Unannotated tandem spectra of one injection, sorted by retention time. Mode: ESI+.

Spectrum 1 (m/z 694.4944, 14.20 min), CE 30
INTENSE (over 25%): 663.449,607.393,551.328,495.264 | MODERATE (5 to 25%): 627.086,552.335,439.205,307.259,288.192,282.066

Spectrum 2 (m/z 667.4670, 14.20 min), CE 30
INTENSE (over 25%): 555.340,554.337,499.278,498.275,497.272,441.210 | MODERATE (5 to 25%): 611.404,610.399,553.336,496.269,443.214,442.213,440.206,385.148 | FAINT (up to 5%): 667.466,609.397,552.334,495.267,439.203,386.150,384.144

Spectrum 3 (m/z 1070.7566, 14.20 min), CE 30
INTENSE (over 25%): 551.326,300.383,228.199,208.704,191.392,168.297

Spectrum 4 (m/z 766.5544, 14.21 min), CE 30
INTENSE (over 25%): 102.128 | MODERATE (5 to 25%): 103.131 | FAINT (up to 5%): 104.107

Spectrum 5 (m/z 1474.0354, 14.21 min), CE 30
INTENSE (over 25%): 473.275,417.559,352.363,349.447,184.074

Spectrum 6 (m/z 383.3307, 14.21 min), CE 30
INTENSE (over 25%): 383.331,256.078,92.292,86.826,55.213

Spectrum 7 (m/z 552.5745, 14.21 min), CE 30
INTENSE (over 25%): 496.269,440.206 | MODERATE (5 to 25%): 497.272,495.266,441.210,439.203,384.144,383.141 | FAINT (up to 5%): 328.082,327.077

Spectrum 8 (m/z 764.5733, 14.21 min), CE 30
INTENSE (over 25%): 102.128

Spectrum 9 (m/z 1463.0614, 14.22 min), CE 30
INTENSE (over 25%): 184.073 | MODERATE (5 to 25%): 175.848

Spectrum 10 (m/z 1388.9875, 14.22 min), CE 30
INTENSE (over 25%): 335.258 | MODERATE (5 to 25%): 826.098,392.288,188.836

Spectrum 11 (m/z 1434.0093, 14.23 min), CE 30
INTENSE (over 25%): 760.614,630.549,629.543,628.540,422.989,342.308,341.306,198.115,184.074,174.860

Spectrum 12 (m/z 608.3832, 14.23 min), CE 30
INTENSE (over 25%): 552.331,496.269,495.265,440.206 | MODERATE (5 to 25%): 551.328,439.203,384.144,383.140 | FAINT (up to 5%): 497.272

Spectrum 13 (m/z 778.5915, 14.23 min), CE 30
INTENSE (over 25%): 185.076,184.073,116.143 | MODERATE (5 to 25%): 186.077 | FAINT (up to 5%): 116.107,86.096

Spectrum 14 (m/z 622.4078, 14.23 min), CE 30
INTENSE (over 25%): 196.030,121.553,92.487

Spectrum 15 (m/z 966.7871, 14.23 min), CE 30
INTENSE (over 25%): 476.466,356.403,146.367

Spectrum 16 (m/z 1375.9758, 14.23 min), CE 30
INTENSE (over 25%): 666.464,665.455,608.398,240.837,163.864

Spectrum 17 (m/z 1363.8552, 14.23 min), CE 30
INTENSE (over 25%): 701.410 | MODERATE (5 to 25%): 1057.576,702.416,145.069

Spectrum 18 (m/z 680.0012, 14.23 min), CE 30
INTENSE (over 25%): 663.453,607.391,551.328,495.266 | MODERATE (5 to 25%): 439.203

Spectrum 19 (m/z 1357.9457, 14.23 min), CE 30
INTENSE (over 25%): 1320.790,1204.050,989.482,663.462,607.384,551.331,495.263

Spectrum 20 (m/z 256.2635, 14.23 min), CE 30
INTENSE (over 25%): 256.263 | MODERATE (5 to 25%): 155.291,51.544

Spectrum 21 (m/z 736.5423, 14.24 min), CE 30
INTENSE (over 25%): 663.459,607.389,551.330,495.267 | MODERATE (5 to 25%): 439.199,346.657,171.974,131.087

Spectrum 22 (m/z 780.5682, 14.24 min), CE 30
INTENSE (over 25%): 118.122 | FAINT (up to 5%): 86.096

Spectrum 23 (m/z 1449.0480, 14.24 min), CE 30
INTENSE (over 25%): 184.074 | MODERATE (5 to 25%): 562.301,305.521,191.580,178.567

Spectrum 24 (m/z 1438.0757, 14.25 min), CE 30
INTENSE (over 25%): 184.073 | MODERATE (5 to 25%): 1274.958,919.541,699.433,164.011

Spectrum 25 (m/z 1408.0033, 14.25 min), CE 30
INTENSE (over 25%): 604.539,603.536 | MODERATE (5 to 25%): 693.013,243.081

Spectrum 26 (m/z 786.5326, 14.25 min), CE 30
INTENSE (over 25%): 184.073 | FAINT (up to 5%): 86.096

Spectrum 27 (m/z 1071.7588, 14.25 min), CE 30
INTENSE (over 25%): 571.084,551.337,246.897,245.955

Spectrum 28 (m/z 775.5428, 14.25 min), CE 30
INTENSE (over 25%): 184.073 | FAINT (up to 5%): 86.096

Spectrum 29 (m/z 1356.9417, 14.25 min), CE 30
INTENSE (over 25%): 735.965,663.455,652.250,608.255,607.388,551.331,495.266

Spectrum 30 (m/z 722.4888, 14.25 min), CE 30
INTENSE (over 25%): 663.454,607.390,551.329,495.265 | MODERATE (5 to 25%): 608.398,552.332,496.272,439.204 | FAINT (up to 5%): 664.464,368.115,342.243,136.064

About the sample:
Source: Caenorhabditis elegans
MS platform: Thermo Orbitrap ID-X Tribrid
Sample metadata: genotype: osm-8(dr170) ptr-23(dr180) double mutant; medium: NGM plates with OP50, 51 mM NaCl; time: day 1 adult; material: whole worms (day 1 adults); method: positive mode lipidomics, C18; chromatography: Reversed phase; Thermo Accucore Vanquish C18+ UHPLC (100 x 2.1mm, 1.5um)
Study: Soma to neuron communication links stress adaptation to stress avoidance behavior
